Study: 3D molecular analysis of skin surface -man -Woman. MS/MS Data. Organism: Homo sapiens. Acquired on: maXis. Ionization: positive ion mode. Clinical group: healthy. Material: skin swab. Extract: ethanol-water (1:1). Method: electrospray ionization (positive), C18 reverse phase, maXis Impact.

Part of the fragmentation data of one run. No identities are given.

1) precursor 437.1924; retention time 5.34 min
135.0465 = 4
153.8586 = 4
188.0572 = 4
195.0170 = 4
227.2450 = 4
239.1702 = 5
289.1841 = 4
321.1475 = 5
372.1894 = 4
388.6781 = 4
430.8808 = 4
435.2294 = 5
435.2739 = 11
437.1938 = 100

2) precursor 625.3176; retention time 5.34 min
125.0911 = 5
214.1405 = 5
227.1314 = 5
310.2352 = 5
310.2570 = 5
318.2048 = 5
335.2256 = 6
497.3365 = 5
511.7754 = 5
614.5266 = 5
622.3464 = 6
622.7883 = 5
622.8628 = 8
625.3196 = 100

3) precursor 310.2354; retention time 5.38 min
151.1084 = 29
185.1127 = 26
189.1227 = 22
207.0387 = 24
207.1332 = 21
213.1569 = 23
225.0393 = 22
231.1709 = 21
233.0265 = 26
249.1376 = 23
268.2671 = 50
277.2177 = 22
291.2177 = 28
310.2340 = 100

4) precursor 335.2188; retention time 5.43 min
151.1183 = 23
164.0645 = 22
167.2021 = 16
186.8582 = 15
190.9886 = 26
217.1565 = 18
219.0997 = 15
261.0295 = 22
262.0916 = 20
271.2136 = 16
278.1765 = 14
291.1604 = 17
333.2069 = 19
335.2162 = 100

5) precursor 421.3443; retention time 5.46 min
119.0861 = 26
176.1162 = 35
187.1493 = 25
200.0854 = 25
217.1594 = 24
261.1259 = 26
270.1821 = 24
291.8637 = 28
318.2786 = 100
319.2820 = 25
327.1454 = 25
330.0567 = 32
370.7891 = 28
403.2428 = 32

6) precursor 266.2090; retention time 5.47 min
91.8920 = 7
137.0543 = 9
178.0548 = 10
185.0723 = 7
191.0216 = 8
236.1113 = 4
253.1098 = 5
264.1317 = 10
266.2086 = 100

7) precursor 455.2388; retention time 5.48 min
241.0728 = 13
245.1408 = 12
259.0749 = 12
265.7028 = 13
287.1871 = 12
296.2079 = 16
308.1986 = 12
319.1673 = 13
410.7748 = 14
414.1660 = 13
414.2065 = 15
432.2241 = 12
435.2913 = 16
455.2381 = 100

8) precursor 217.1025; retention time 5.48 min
80.0150 = 12
98.9713 = 12
164.0823 = 21
164.1486 = 23
173.0161 = 22
174.9902 = 17
176.0317 = 18
179.1213 = 21
183.0769 = 21
184.0179 = 12
196.9839 = 15
215.0908 = 24
215.1988 = 18
217.1025 = 100

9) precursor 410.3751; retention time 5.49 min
127.1158 = 7
184.1368 = 7
188.9342 = 6
209.1635 = 7
211.1282 = 7
246.9953 = 9
266.1897 = 7
293.1674 = 6
294.2452 = 8
333.3189 = 7
362.7700 = 7
407.2773 = 8
408.2401 = 10
410.3738 = 100

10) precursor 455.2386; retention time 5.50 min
149.1310 = 23
151.0743 = 25
174.0334 = 23
177.9221 = 22
185.0697 = 26
211.0472 = 22
243.1384 = 30
259.0878 = 27
331.0953 = 26
379.1866 = 26
380.9558 = 28
433.7773 = 26
453.1873 = 26
455.2424 = 100

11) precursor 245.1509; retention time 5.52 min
103.0555 = 27
115.0253 = 35
132.9660 = 37
141.0200 = 10
153.0670 = 46
170.9490 = 53
221.0004 = 34
225.0722 = 30
232.1342 = 41
243.0978 = 36
245.1507 = 100

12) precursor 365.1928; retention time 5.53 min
191.1233 = 28
213.1512 = 21
221.1513 = 33
249.1077 = 24
249.1517 = 26
274.9758 = 28
275.2267 = 26
275.9767 = 20
281.2051 = 34
289.0923 = 30
307.1861 = 21
348.1890 = 21
363.2095 = 26
365.1944 = 100

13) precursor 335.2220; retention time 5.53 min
95.9906 = 21
125.0976 = 35
155.1075 = 24
202.0663 = 25
235.1092 = 24
273.0026 = 21
296.1016 = 26
315.2929 = 22
316.3681 = 21
333.0389 = 21
333.1368 = 26
333.2008 = 28
333.3259 = 23
335.2209 = 100

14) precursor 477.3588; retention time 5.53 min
134.0883 = 48
137.1009 = 56
317.1084 = 53
337.1263 = 48
412.1190 = 53
413.1442 = 49
438.2067 = 54
451.9145 = 69
465.6574 = 49
465.7820 = 55
474.2775 = 50
475.2055 = 50
475.2831 = 68
477.3627 = 100

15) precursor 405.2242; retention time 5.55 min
109.1058 = 22
149.1383 = 24
163.1100 = 48
239.9001 = 30
257.0640 = 22
261.1838 = 31
293.1333 = 27
347.0390 = 22
360.2007 = 31
365.2265 = 27
371.2644 = 23
385.2992 = 22
403.2428 = 26
405.2263 = 100

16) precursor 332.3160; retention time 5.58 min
105.0326 = 20
106.0387 = 19
111.1148 = 11
127.9317 = 9
149.0218 = 9
149.0608 = 100
185.1862 = 10
276.9697 = 8
296.3000 = 8
310.9582 = 9
314.3027 = 14
315.3067 = 10
330.2522 = 10
332.3187 = 18

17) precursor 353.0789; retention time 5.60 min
91.0622 = 23
160.1422 = 20
181.0818 = 25
193.1178 = 31
197.0092 = 34
229.0911 = 23
263.2303 = 53
268.0242 = 28
275.1543 = 34
287.2244 = 23
311.1300 = 100
312.1207 = 24
333.2354 = 36
351.2079 = 33

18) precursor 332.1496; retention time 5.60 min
105.0420 = 33
137.1266 = 18
149.0596 = 100
150.0659 = 34
177.0948 = 15
197.2383 = 27
199.0031 = 21
207.1049 = 22
239.2379 = 16
245.2282 = 16
285.1169 = 15
315.1837 = 16
320.9442 = 19
330.3027 = 32

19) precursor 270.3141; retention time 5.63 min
128.9510 = 8
147.1303 = 9
167.0811 = 13
167.1017 = 9
175.0693 = 12
203.9521 = 10
205.1105 = 15
210.1894 = 8
219.1311 = 5
244.2785 = 9
253.2651 = 10
253.2872 = 5
268.3370 = 10
270.3147 = 100

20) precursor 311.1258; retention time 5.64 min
137.0939 = 10
142.9403 = 10
183.1793 = 10
191.0216 = 11
194.1479 = 10
195.1420 = 10
219.1052 = 12
225.0933 = 11
227.0723 = 9
296.1429 = 14
302.2877 = 8
305.0066 = 11
309.1707 = 14
311.1253 = 100

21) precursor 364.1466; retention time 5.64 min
96.9994 = 63
141.0910 = 71
154.9311 = 57
185.0128 = 62
251.0370 = 54
251.1632 = 54
267.1256 = 68
305.1097 = 95
306.1059 = 56
317.3744 = 58
325.1326 = 76
327.2513 = 71
346.1275 = 100
359.1476 = 63

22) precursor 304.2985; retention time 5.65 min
91.0526 = 22
120.9545 = 24
125.0977 = 29
136.1124 = 31
137.1102 = 22
138.9152 = 23
141.1194 = 25
165.0678 = 30
176.2087 = 36
208.0194 = 25
228.1281 = 26
244.9913 = 26
284.2867 = 24
304.2988 = 100

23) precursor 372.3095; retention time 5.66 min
104.0073 = 6
119.1469 = 5
189.7776 = 7
194.1674 = 5
249.2196 = 5
254.9274 = 5
255.2325 = 35
255.2707 = 6
268.2632 = 6
293.2172 = 6
311.1189 = 11
335.2109 = 6
368.0235 = 7
372.3083 = 100

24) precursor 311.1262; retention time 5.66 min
139.0747 = 11
142.9383 = 44
227.1222 = 11
245.2971 = 12
249.1173 = 18
260.8751 = 11
273.8814 = 13
285.0630 = 12
285.9508 = 12
292.2072 = 17
293.2321 = 19
295.2121 = 12
309.1987 = 12
311.1253 = 100

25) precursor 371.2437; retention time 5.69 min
125.0931 = 71
175.1124 = 34
221.1898 = 34
255.2475 = 34
267.1514 = 34
268.2607 = 78
269.2598 = 39
274.2173 = 41
309.1600 = 35
311.1255 = 56
313.2385 = 61
332.1569 = 34
369.2743 = 45
371.2408 = 100

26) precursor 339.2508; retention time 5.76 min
151.0351 = 33
207.1420 = 25
219.0963 = 26
227.0562 = 27
253.9115 = 27
262.1398 = 28
277.8379 = 31
300.1703 = 23
302.1562 = 24
322.3073 = 31
337.1025 = 100
337.1611 = 28
337.1937 = 23
337.2438 = 29

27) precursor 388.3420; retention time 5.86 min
179.0441 = 15
230.1314 = 16
269.2500 = 36
282.2776 = 17
295.0616 = 17
295.2292 = 14
305.1109 = 13
333.1880 = 16
335.0870 = 20
351.6963 = 16
361.8342 = 19
386.1982 = 14
386.3280 = 72
388.3407 = 100

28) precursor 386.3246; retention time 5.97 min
105.0694 = 9
133.0853 = 10
135.1134 = 12
143.9705 = 9
199.1741 = 10
235.9093 = 10
255.2358 = 19
282.2805 = 9
328.2800 = 9
338.3332 = 9
341.0880 = 10
367.2181 = 11
381.1924 = 9
386.3224 = 100

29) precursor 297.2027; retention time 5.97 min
169.1530 = 33
189.8899 = 29
191.0737 = 33
223.1981 = 36
233.1815 = 29
237.2440 = 32
238.1123 = 23
255.0670 = 52
257.2531 = 41
257.9196 = 25
266.2869 = 33
295.1879 = 39
295.2152 = 58
297.2007 = 100

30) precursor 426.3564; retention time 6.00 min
129.0981 = 31
165.0858 = 24
210.8883 = 31
251.0845 = 23
257.2077 = 27
287.1503 = 28
307.2617 = 54
315.0071 = 27
387.2238 = 23
389.2708 = 24
393.1678 = 32
407.3979 = 28
424.2758 = 25
426.3521 = 100
